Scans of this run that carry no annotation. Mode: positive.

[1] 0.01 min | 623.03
289.92,55
331.94,75
351.95,86
353.94,40
373.96,36
393.96,158
413.97,119
415.96,95
455.98,134
457.98,43
475.99,202
477.98,333
478.98,45
540.00,838
541.01,84
558.01,305
559.02,44
623.03,999

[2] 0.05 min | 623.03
331.94,69
351.95,49
353.94,36
393.96,147
413.97,84
415.96,100
455.98,123
475.99,142
477.98,259
478.98,40
540.00,757
541.01,99
558.01,254
623.03,999

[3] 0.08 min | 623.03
289.92,54
331.94,89
351.95,65
393.96,148
413.97,114
415.96,103
455.98,150
457.97,42
475.99,128
477.98,309
478.98,40
540.00,830
541.00,80
558.01,273
623.03,999

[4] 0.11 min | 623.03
289.93,57
331.94,66
351.95,48
353.94,40
393.96,149
413.97,121
415.96,85
455.98,129
475.99,160
477.98,323
540.00,820
541.01,93
558.01,313
559.02,40
623.03,999

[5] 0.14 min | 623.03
289.93,39
331.94,83
351.95,68
353.94,43
393.96,120
413.97,96
415.96,99
455.98,138
457.98,42
475.99,164
477.98,302
478.98,43
540.00,795
541.01,97
558.01,293
623.03,999

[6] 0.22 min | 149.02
67.00,47
83.99,104
84.03,999
85.03,140

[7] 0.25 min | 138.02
64.98,33
67.00,25
77.98,90
78.99,80
80.00,62
92.00,485
93.01,119
94.02,346
95.02,62
96.00,115
107.03,27
110.02,216
111.02,65
116.94,22
125.01,116
136.00,21
138.02,999

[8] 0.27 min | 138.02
64.98,61
67.00,68
77.98,131
78.97,47
78.99,97
80.00,33
85.96,67
86.94,39
91.01,41
92.00,624
93.01,137
94.02,561
94.96,62
95.02,59
96.00,108
98.93,84
109.01,34
110.02,154
115.96,40
117.45,54
118.99,36
136.00,67
138.02,999

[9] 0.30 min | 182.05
64.98,11
91.01,999
92.01,78
95.00,378
96.00,20
100.96,13
103.01,44
105.00,44
107.00,189
108.01,14
108.04,10
109.02,45
117.01,22
118.02,82
118.98,13
119.01,552
120.01,55
123.00,401
124.01,34
136.04,568
137.04,54
140.98,11
147.01,78
165.02,20

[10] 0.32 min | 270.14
70.01,46
70.90,27
83.99,31
84.03,45
86.01,64
98.01,43
116.03,32
120.04,45
129.06,49
132.92,42
135.89,25
136.03,30
137.01,179
141.03,156
141.06,25
147.04,31
148.93,115
150.91,32
150.93,74
158.98,32
160.97,39
165.07,144
166.07,27
166.95,88
168.93,30
175.09,31
183.08,107
192.93,76
193.07,48
195.05,37
210.10,74
210.94,154
211.08,999
212.08,78
212.95,33
270.14,110

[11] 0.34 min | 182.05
80.98,15
83.99,22
84.03,21
88.99,23
91.01,999
92.01,47
94.02,21
95.00,443
96.01,37
98.93,79
100.96,19
102.92,18
103.01,42
105.00,48
107.00,219
107.03,23
109.02,55
110.03,29
116.95,48
118.02,80
118.98,34
119.01,503
120.01,45
122.02,18
122.96,30
123.00,395
124.01,25
134.96,18
136.04,594
137.04,96
140.98,39
147.01,75
160.97,18
165.02,16
167.95,41
180.07,22

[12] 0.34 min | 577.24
72.03,89
102.01,39
133.02,151
147.04,40
159.04,40
171.04,269
173.02,38
187.08,152
189.06,355
199.04,56
201.10,174
203.07,40
215.08,66
217.06,999
218.06,85
226.05,44
227.04,357
229.09,223
244.07,390
244.11,92
245.05,40
245.07,81
262.09,182
263.08,49
270.12,60
284.11,41
288.14,98
298.08,61
298.13,40
316.14,315
344.13,61
361.16,67
417.19,65
445.18,154
446.18,49
577.24,59

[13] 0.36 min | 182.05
70.01,94
76.99,49
84.03,76
91.01,999
92.01,98
95.00,243
96.00,33
98.93,93
100.96,73
103.01,65
105.00,34
107.00,180
110.03,98
110.96,37
111.05,38
116.93,34
116.94,86
118.02,64
119.01,597
120.01,51
120.04,34
122.02,34
122.96,35
123.00,231
132.96,45
134.96,53
136.04,580
140.98,83
141.97,39
143.95,44
147.01,57
152.98,34
153.10,36
165.02,46
167.95,73
174.95,33

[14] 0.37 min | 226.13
70.01,170
73.95,45
84.00,34
84.03,159
86.05,45
98.01,43
104.01,51
110.03,165
111.98,40
112.03,100
125.03,959
126.04,70
133.02,41
134.02,56
140.03,38
153.03,107
154.04,485
155.04,54
158.06,35
181.10,170
209.10,999
210.11,74
224.07,56
226.13,82

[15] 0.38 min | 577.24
127.05,123
129.03,59
133.02,100
145.06,98
171.04,172
187.08,173
189.06,313
201.10,230
203.07,306
217.06,999
217.10,82
218.06,89
218.10,123
227.04,266
229.10,265
242.09,95
244.07,479
245.06,108
260.11,89
262.09,157
270.12,124
288.14,195
298.12,170
316.14,359
326.05,62
361.16,60
373.16,70
380.06,63
387.11,59
401.17,77
417.19,82
445.18,120
551.16,59
574.33,59
575.31,74
577.26,81

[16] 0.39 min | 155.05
63.94,76
70.01,788
70.90,103
71.02,79
72.88,587
78.97,608
79.97,48
82.01,490
84.99,148
88.91,63
90.90,769
94.96,49
97.03,107
98.93,82
99.04,150
100.90,186
101.90,44
108.91,151
109.03,48
110.02,107
111.05,48
113.92,49
127.05,524
132.92,376
137.03,42
142.92,174
148.94,67
150.93,424
155.05,999

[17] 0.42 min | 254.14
70.01,52
84.03,16
98.01,111
98.93,57
110.03,15
116.94,24
122.06,22
125.03,225
126.03,16
132.92,78
142.92,19
148.94,24
149.93,17
150.93,70
154.04,21
155.94,15
167.09,302
168.09,25
173.95,13
176.96,16
194.10,47
194.97,14
195.08,999
196.09,96
210.95,12
220.08,13
237.11,13
254.14,93

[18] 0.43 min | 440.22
70.01,118
83.99,23
84.98,23
112.04,26
113.03,18
115.04,50
116.03,26
120.04,26
127.05,22
136.04,46
140.04,50
145.06,51
155.04,51
158.06,161
167.05,19
169.03,24
175.09,89
177.07,17
212.11,76
213.10,39
214.10,16
215.09,18
230.13,22
237.11,29
238.10,23
255.12,372
256.13,71
266.09,37
270.12,16
272.15,45
283.12,35
294.14,25
312.15,47
380.18,41
423.19,50
440.22,999

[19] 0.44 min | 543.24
86.01,84
102.01,40
127.05,279
129.06,164
136.04,48
141.03,48
143.05,147
155.05,568
156.05,56
171.04,216
187.08,999
188.08,91
203.08,48
204.11,40
226.13,50
227.08,43
240.11,40
244.11,279
245.09,197
246.09,47
268.11,147
279.13,51
284.10,44
286.09,45
302.12,125
325.14,41
339.15,40
357.16,681
358.17,137
359.17,50
368.08,39
374.20,101
387.18,59
414.19,44
541.26,281
543.25,61

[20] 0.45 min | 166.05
76.99,12
79.00,46
91.01,66
93.02,66
95.00,10
102.00,15
103.01,745
104.01,61
105.00,32
107.00,17
118.02,16
119.03,23
120.04,999
121.04,100

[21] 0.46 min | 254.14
70.01,22
84.03,12
90.90,12
98.01,82
98.93,37
99.02,12
110.03,24
111.03,11
116.94,39
122.06,20
125.03,221
126.03,15
132.92,73
134.96,14
142.92,22
148.93,18
150.93,49
152.97,14
154.04,29
155.94,11
166.95,14
167.08,252
168.09,30
173.95,13
191.94,11
193.07,10
194.10,45
194.97,20
195.08,999
196.09,74
197.10,17
209.96,11
210.95,16
237.11,12
254.14,94

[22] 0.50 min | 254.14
70.01,35
83.99,30
84.03,40
98.01,134
98.93,190
110.03,50
111.94,30
112.04,30
116.94,163
124.07,34
125.03,263
127.05,35
129.06,37
132.92,323
134.96,40
142.92,100
148.93,122
149.92,37
150.93,422
152.07,39
155.94,46
167.09,245
167.94,36
168.09,52
168.95,45
169.10,96
173.95,117
188.90,36
192.93,62
194.10,96
194.97,71
195.08,999
196.08,71
197.10,125
210.94,28
254.14,90

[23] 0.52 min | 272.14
70.01,999
83.99,118
86.05,102
87.99,54
95.01,47
110.03,119
112.04,123
116.94,56
127.05,511
129.06,46
130.92,89
132.92,195
136.04,71
142.92,94
144.92,52
148.94,187
149.93,51
150.91,53
150.93,191
155.05,84
166.95,76
168.92,71
168.94,72
169.10,70
177.91,46
181.07,66
191.94,47
192.93,80
195.01,52
199.08,98
209.96,88
210.95,122
215.07,91
215.11,297
227.07,48
258.13,132

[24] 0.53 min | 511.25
70.01,124
86.01,17
120.04,28
127.05,999
128.05,80
129.06,70
139.05,32
155.05,744
156.05,69
157.06,27
167.05,22
171.04,68
183.08,19
187.08,385
188.08,94
211.08,29
222.10,25
228.07,26
242.13,75
244.11,46
245.11,17
250.10,87
268.11,181
269.11,23
297.14,40
298.15,20
325.13,179
337.09,17
357.16,376
358.17,67
454.22,215
455.23,82
456.23,17
493.24,33
494.24,37
511.25,323

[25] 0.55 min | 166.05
76.99,18
79.00,45
91.01,72
93.02,73
95.00,15
102.00,11
103.01,905
104.01,77
105.00,39
107.00,25
118.02,25
119.03,27
120.04,999
121.04,121

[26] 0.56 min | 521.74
84.98,165
86.05,73
96.98,78
106.01,52
127.00,126
143.08,999
144.09,49
145.01,124
145.06,101
146.06,48
163.04,68
171.04,81
171.08,190
172.05,58
185.06,68
201.10,82
216.11,130
240.11,82
242.09,310
243.10,52
272.10,56
274.62,578
275.12,255
307.14,156
355.65,136
356.16,89
368.19,55
373.19,55
378.18,52
386.19,358
387.20,132
400.23,59
436.69,51
437.18,71
443.21,54
454.10,50

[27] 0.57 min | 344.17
70.01,111
72.03,440
83.99,191
86.01,58
86.05,228
98.93,77
102.01,251
104.99,228
110.03,88
116.03,999
117.03,106
129.06,188
134.94,60
140.05,52
143.04,114
147.04,85
149.03,53
152.97,65
156.06,95
163.04,176
181.07,332
185.14,80
201.10,610
209.06,84
215.11,120
227.08,517
229.09,163
230.10,82
244.12,52
261.01,59
283.04,53
289.05,70

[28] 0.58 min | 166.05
76.99,23
79.00,47
80.98,24
84.03,11
91.01,106
92.01,19
93.02,72
102.00,15
103.01,904
104.01,87
105.00,52
107.00,29
107.02,32
108.02,16
109.01,25
118.02,13
119.02,17
120.04,999
121.04,99
123.97,15
124.05,13
131.01,18

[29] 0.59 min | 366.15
70.01,149
86.05,69
98.93,77
110.03,303
119.01,105
136.04,905
137.04,115
138.02,52
141.03,72
155.01,63
166.03,79
166.05,68
169.03,53
203.08,999
204.08,110
225.99,62
234.10,116
235.10,48
265.03,76
283.04,176
284.05,73
301.05,124

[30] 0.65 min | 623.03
331.94,75
351.95,56
393.96,120
413.97,102
415.96,109
455.98,145
457.98,38
475.99,141
477.98,258
540.00,791
541.00,88
558.01,262
623.03,999

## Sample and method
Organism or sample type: Bifidobacterium longum subsp. infantis
Instrument: impact HD
Medium: diluted BHI
Time: 48 h
Treatment: coffee extract
Setting: anaerobic
Extract: 50% methanol-water
Strain: ATCC 15697
Dataset: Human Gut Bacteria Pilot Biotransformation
